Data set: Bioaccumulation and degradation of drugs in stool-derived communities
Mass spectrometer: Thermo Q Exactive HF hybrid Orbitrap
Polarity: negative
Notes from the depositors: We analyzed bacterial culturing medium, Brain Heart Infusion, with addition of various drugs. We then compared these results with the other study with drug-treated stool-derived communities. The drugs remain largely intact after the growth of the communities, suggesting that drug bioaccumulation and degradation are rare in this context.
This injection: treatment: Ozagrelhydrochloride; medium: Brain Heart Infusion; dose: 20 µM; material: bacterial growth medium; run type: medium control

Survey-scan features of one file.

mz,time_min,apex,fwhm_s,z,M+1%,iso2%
233.155,2.61,2.6e5,6,-,-,-
405.029,2.61,2.1e5,3,-,-,-
213.001,2.61,2.1e5,2,-,-,-
640.332,2.61,1.1e6,2,1,32,-
292.131,2.61,5.4e5,2,-,-,-
704.310,2.61,4.8e5,3,1,38,-
435.200,2.61,4.5e5,2,-,-,-
188.092,2.62,1.4e6,3,-,-,-
447.192,2.62,1.4e6,2,1,21,-
302.172,2.62,9.0e5,2,-,-,-
576.235,2.62,6.7e5,2,-,-,-
286.105,2.62,4.1e5,2,-,-,-
104.034,2.62,4.1e5,2,-,-,-
407.167,2.62,3.8e5,3,-,-,-
129.103,2.62,3.6e5,3,-,-,-
159.040,2.62,3.5e5,2,-,-,-
399.273,2.62,3.0e5,3,-,-,-
245.078,2.62,2.6e5,3,-,-,-
469.205,2.62,2.4e5,2,-,-,-
473.153,2.62,2.1e5,3,-,-,-
385.257,2.62,1.9e5,2,-,-,-
60.765,2.62,1.9e5,2,-,-,-
371.194,2.62,1.9e5,4,-,-,-
60.766,2.62,1.8e5,2,-,-,-
431.142,2.63,7.9e5,2,-,-,-
185.056,2.63,7.0e5,3,-,-,-
351.105,2.63,4.9e5,2,-,-,-
261.073,2.63,4.7e5,2,-,-,-
329.060,2.63,4.5e5,2,-,-,-
64.782,2.63,2.5e5,3,-,-,-
153.066,2.63,2.3e5,2,-,-,-
64.783,2.63,2.3e5,3,-,-,-
406.183,2.63,2.3e5,4,-,-,-
260.127,2.63,2.2e5,3,-,-,-
289.937,2.63,1.8e5,2,-,-,-
174.090,2.63,1.7e5,3,-,-,-
601.301,2.63,1.5e5,3,-,-,-
854.428,2.63,5.0e5,2,-,-,-
433.194,2.63,3.7e5,2,-,-,-
277.123,2.63,2.5e5,3,-,-,-
229.156,2.63,1.8e5,3,-,-,-
402.151,2.63,1.4e5,2,-,-,-
275.071,2.64,6.0e5,2,-,-,-
331.113,2.64,5.6e5,3,-,-,-
435.246,2.64,5.5e5,2,-,-,-
576.271,2.64,3.3e5,2,-,-,-
505.198,2.64,1.8e5,2,-,-,-
355.199,2.65,6.8e5,2,-,-,-
242.126,2.65,3.8e5,2,-,-,-
372.139,2.65,2.2e5,3,-,-,-
310.097,2.66,3.3e5,6,-,-,-
353.048,2.66,2.8e5,2,-,-,-
187.072,2.66,2.7e5,7,-,-,-
235.076,2.66,1.4e6,3,-,-,-
438.209,2.66,1.1e6,2,-,-,-
156.066,2.66,1.1e6,2,-,-,-
209.066,2.66,9.2e5,4,-,-,-
281.114,2.66,8.5e5,3,-,-,-
436.157,2.66,8.5e5,2,-,-,-
315.094,2.66,7.7e5,3,-,-,-
395.131,2.66,6.4e5,2,-,-,-
354.141,2.66,6.2e5,2,-,-,-
175.024,2.66,4.5e5,2,-,-,-
144.030,2.66,4.3e5,3,-,-,-
171.040,2.66,2.9e5,2,-,-,-
202.035,2.66,2.4e5,2,-,-,-
202.071,2.66,2.4e5,2,-,-,-
218.103,2.66,2.3e5,3,-,-,-
389.130,2.66,2.1e5,3,-,-,-
154.998,2.66,1.8e5,5,-,-,-
545.237,2.66,1.7e5,2,-,-,-
412.220,2.67,1.3e6,4,-,-,-
227.104,2.67,1.3e6,3,-,-,-
316.115,2.67,1.3e6,2,-,-,-
278.981,2.67,1.3e6,2,-,-,-
229.046,2.67,1.2e6,2,-,-,-
410.131,2.67,1.1e6,1,-,-,-
348.124,2.67,1.0e6,3,-,-,-
329.183,2.67,9.5e5,2,-,-,-
626.298,2.67,9.2e5,2,1,43,-
129.018,2.67,8.6e5,6,-,-,-
262.087,2.67,8.2e5,2,-,-,-
330.077,2.67,7.9e5,2,-,-,-
458.188,2.67,7.8e5,2,-,-,-
522.231,2.67,7.4e5,2,-,-,-
131.034,2.67,7.3e5,2,-,-,-
130.050,2.67,7.0e5,3,-,-,-
332.183,2.67,6.9e5,2,-,-,-
314.099,2.67,6.5e5,2,-,-,-
130.061,2.67,6.5e5,2,-,-,-
265.094,2.67,6.3e5,3,-,-,-
387.060,2.67,6.3e5,3,-,-,-
424.032,2.67,5.9e5,2,-,-,-
383.167,2.67,5.9e5,2,-,-,-
284.045,2.67,5.6e5,2,-,-,-
191.764,2.67,4.5e5,7,-,-,-
529.263,2.67,4.4e5,2,-,-,-
454.205,2.67,4.2e5,2,-,-,-
190.279,2.67,4.1e5,9,-,-,-
243.018,2.67,3.7e5,2,-,-,-
417.199,2.67,3.6e5,9,-,-,-
440.081,2.67,3.6e5,2,-,-,-
376.137,2.67,3.4e5,2,-,-,-
272.089,2.67,3.1e5,2,-,-,-
317.098,2.67,3.0e5,2,-,-,-
219.051,2.67,3.0e5,2,-,-,-
275.089,2.67,2.8e5,3,-,-,-
443.215,2.67,2.8e5,5,-,-,-
410.179,2.67,2.7e5,2,-,-,-
526.253,2.67,2.6e5,2,-,-,-
234.062,2.67,2.6e5,3,-,-,-
246.111,2.67,2.4e5,2,-,-,-
486.257,2.67,2.0e5,2,-,-,-
424.194,2.68,1.3e6,2,-,-,-
345.104,2.68,1.3e6,2,-,-,-
279.099,2.68,1.2e6,2,-,-,-
525.232,2.68,1.1e6,2,-,-,-
278.125,2.68,1.0e6,3,-,-,-
187.941,2.68,9.2e5,5,-,-,-
85.028,2.68,9.2e5,5,-,-,-
560.240,2.68,8.0e5,3,-,-,-
470.151,2.68,7.7e5,2,-,-,-
196.073,2.68,7.2e5,2,-,-,-
284.136,2.68,7.1e5,2,-,-,-
446.142,2.68,5.1e5,2,-,-,-
498.231,2.68,4.7e5,2,-,-,-
338.136,2.68,4.7e5,2,-,-,-
484.215,2.68,4.4e5,2,-,-,-
399.189,2.68,4.4e5,2,-,-,-
131.045,2.68,3.5e5,2,-,-,-
445.231,2.68,2.7e5,2,-,-,-
166.018,2.68,2.7e5,2,-,-,-
267.072,2.68,2.7e5,6,-,-,-
401.204,2.68,2.7e5,8,-,-,-
245.047,2.68,2.6e5,5,-,-,-
272.078,2.68,2.5e5,3,-,-,-
490.166,2.68,2.4e5,2,-,-,-
765.344,2.68,2.4e5,2,-,-,-
315.168,2.68,1.4e6,5,-,-,-
544.263,2.68,9.2e5,2,-,-,-
155.046,2.68,5.8e5,3,-,-,-
371.266,2.68,5.6e5,3,-,-,-
573.269,2.68,3.6e5,3,-,-,-
431.215,2.68,3.3e5,4,-,-,-
298.070,2.68,3.2e5,2,-,-,-
306.113,2.68,3.0e5,2,-,-,-
61.033,2.68,2.2e5,3,-,-,-
317.045,2.68,1.7e5,4,-,-,-
263.071,2.69,9.4e5,2,-,-,-
61.033,2.69,1.7e5,2,-,-,-
526.216,2.70,1.1e6,3,1,29,-
435.189,2.70,1.1e6,3,1,24,-
358.125,2.70,4.6e5,5,-,-,-
289.141,2.70,3.1e5,4,-,-,-
269.137,2.70,2.9e5,2,-,-,-
202.997,2.70,2.7e5,4,-,-,-
458.226,2.70,2.4e5,4,-,-,-
226.119,2.70,2.2e5,2,-,-,-
134.894,2.70,1.5e5,7,-,-,-
173.056,2.70,1.4e5,4,-,-,-
421.183,2.70,1.4e6,3,1,14,-
226.039,2.70,1.1e6,4,-,-,-
267.099,2.70,9.1e5,4,-,-,-
292.140,2.70,2.9e5,6,-,-,-
210.991,2.70,2.8e5,3,-,-,-
396.054,2.70,2.3e5,3,-,-,-
389.205,2.70,2.2e5,4,-,-,-
528.280,2.70,1.7e5,2,-,-,-
309.109,2.71,1.2e6,2,-,-,-
68.995,2.71,1.2e6,12,-,-,-
171.077,2.71,1.1e6,2,-,-,-
72.008,2.71,1.0e6,2,-,-,-
753.380,2.71,9.7e5,2,1,40,-
628.311,2.71,9.5e5,3,1,49,-
298.114,2.71,8.3e5,2,-,-,-
259.091,2.71,6.5e5,2,-,-,-
331.162,2.71,6.4e5,4,-,-,-
379.173,2.71,6.3e5,5,-,-,-
186.038,2.71,6.0e5,2,-,-,-
476.153,2.71,5.8e5,4,-,-,-
375.189,2.71,4.8e5,5,-,-,-
313.152,2.71,4.6e5,2,-,-,-
119.047,2.71,4.6e5,2,-,-,-
317.136,2.71,3.5e5,3,-,-,-
385.257,2.71,3.2e5,2,-,-,-
663.300,2.71,3.2e5,2,-,-,-
201.099,2.71,3.1e5,2,-,-,-
61.278,2.71,3.0e5,2,-,-,-
61.279,2.71,2.9e5,5,-,-,-
276.102,2.71,2.3e5,2,-,-,-
275.125,2.71,2.2e5,6,-,-,-
191.973,2.71,2.2e5,11,-,-,-
185.006,2.71,2.1e5,3,-,-,-
217.976,2.71,2.1e5,2,-,-,-
191.000,2.71,2.1e5,3,-,-,-
300.084,2.71,2.0e5,2,-,-,-
260.114,2.71,2.0e5,2,-,-,-
359.108,2.71,1.9e5,2,-,-,-
271.057,2.71,1.8e5,2,-,-,-
94.980,2.72,1.3e6,2,-,-,-
